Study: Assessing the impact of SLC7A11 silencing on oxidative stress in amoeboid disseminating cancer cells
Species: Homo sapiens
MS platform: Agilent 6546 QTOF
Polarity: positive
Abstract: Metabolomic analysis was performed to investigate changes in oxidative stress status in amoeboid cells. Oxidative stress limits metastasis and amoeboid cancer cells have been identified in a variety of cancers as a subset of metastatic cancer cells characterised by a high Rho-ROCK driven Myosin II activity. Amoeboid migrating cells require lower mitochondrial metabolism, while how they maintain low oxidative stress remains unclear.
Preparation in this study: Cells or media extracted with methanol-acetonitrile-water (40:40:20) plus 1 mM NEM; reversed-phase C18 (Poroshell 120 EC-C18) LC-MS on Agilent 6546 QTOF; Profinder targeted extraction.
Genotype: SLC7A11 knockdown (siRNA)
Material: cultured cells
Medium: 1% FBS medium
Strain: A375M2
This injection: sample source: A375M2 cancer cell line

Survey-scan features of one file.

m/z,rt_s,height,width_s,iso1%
1035.034,758,8.0e3,30,-
931.585,758,8.0e3,16,-
852.452,758,7.4e3,5,-
1294.049,758,6.1e3,16,-
1169.372,758,6.0e3,14,-
1293.907,758,5.5e3,9,-
1149.704,759,1.1e4,14,-
1150.050,759,1.0e4,8,-
1293.286,759,1.0e4,7,-
140.949,759,8.3e3,132,-
1024.541,759,8.0e3,14,-
1027.039,759,7.5e3,7,-
588.819,759,6.8e3,95,-
1305.167,759,6.6e3,6,-
440.855,759,5.3e3,30,-
1169.703,759,5.0e3,8,-
1045.923,759,4.9e3,5,-
311.100,760,8.6e3,6,-
374.901,760,7.7e3,155,-
1293.791,760,7.7e3,19,-
1140.921,760,7.4e3,17,-
941.127,760,5.6e3,14,-
1149.929,761,1.4e4,18,-
1035.138,761,1.0e4,12,-
273.165,761,7.8e3,5,-
1035.344,761,7.3e3,12,-
1152.484,761,7.3e3,8,-
1037.240,761,6.8e3,17,-
1155.714,761,6.4e3,32,-
1293.923,761,6.4e3,18,-
1152.265,761,5.7e3,15,-
1169.595,761,5.6e3,20,-
1302.511,761,5.3e3,7,-
1034.724,761,5.1e3,11,108
1293.541,762,1.2e4,25,-
1150.150,762,9.8e3,18,-
1315.419,762,7.0e3,11,-
929.590,762,7.0e3,17,-
1315.549,762,7.0e3,15,-
1149.603,762,6.5e3,9,166
126.935,762,5.6e3,6,-
1280.518,762,5.0e3,17,-
604.786,762,4.8e3,5,-
1136.568,762,4.7e3,15,-
1460.342,763,1.1e4,14,-
929.947,763,8.8e3,12,-
1293.299,763,8.7e3,23,93
1150.022,763,8.1e3,7,-
1300.017,763,7.2e3,18,-
1034.739,763,6.4e3,5,-
1150.250,763,6.2e3,13,-
1024.947,763,5.4e3,7,-
1293.439,763,5.4e3,15,-
537.388,763,5.2e3,22,-
1315.646,763,4.7e3,11,-
1040.326,764,8.5e3,18,-
1321.768,764,6.0e3,7,-
1158.125,764,5.9e3,15,-
1138.597,765,1.2e4,5,-
941.036,765,9.1e3,10,-
1158.036,765,6.2e3,17,-
325.112,766,1.6e4,6,-
1277.925,766,1.4e4,7,-
1278.309,766,1.0e4,11,-
1293.668,766,1.0e4,26,-
1169.474,766,8.5e3,14,-
1149.715,766,7.2e3,26,145
1302.543,766,5.5e3,7,-
1136.804,766,5.4e3,9,-
1184.265,766,4.9e3,9,-
1315.535,766,4.8e3,8,-
1155.484,767,7.4e3,21,-
1078.969,767,6.1e3,4,-
1184.361,767,4.9e3,7,-
929.579,768,1.2e4,7,-
1293.680,768,7.4e3,9,-
1188.660,768,6.7e3,5,-
1035.137,768,6.3e3,28,-
1040.339,768,5.9e3,9,-
1191.059,768,5.3e3,4,-
1191.074,768,5.3e3,5,-
1184.248,768,5.0e3,8,-
1189.358,768,4.9e3,5,-
351.094,769,2.2e4,5,-
1022.651,769,9.0e3,13,-
1278.276,769,8.2e3,12,-
1293.049,769,5.1e3,12,-
1037.037,769,5.0e3,7,-
1136.154,770,1.3e4,11,-
1277.400,770,6.6e3,10,-
1293.520,770,5.4e3,10,-
1024.643,770,5.2e3,8,-
1188.562,770,4.7e3,7,-
328.160,771,2.0e4,5,-
306.177,771,1.5e4,6,-
1135.941,771,1.1e4,10,-
1135.711,771,7.8e3,22,-
1299.790,771,6.6e3,13,-
1024.934,771,6.0e3,21,-
118.927,771,5.4e3,169,-
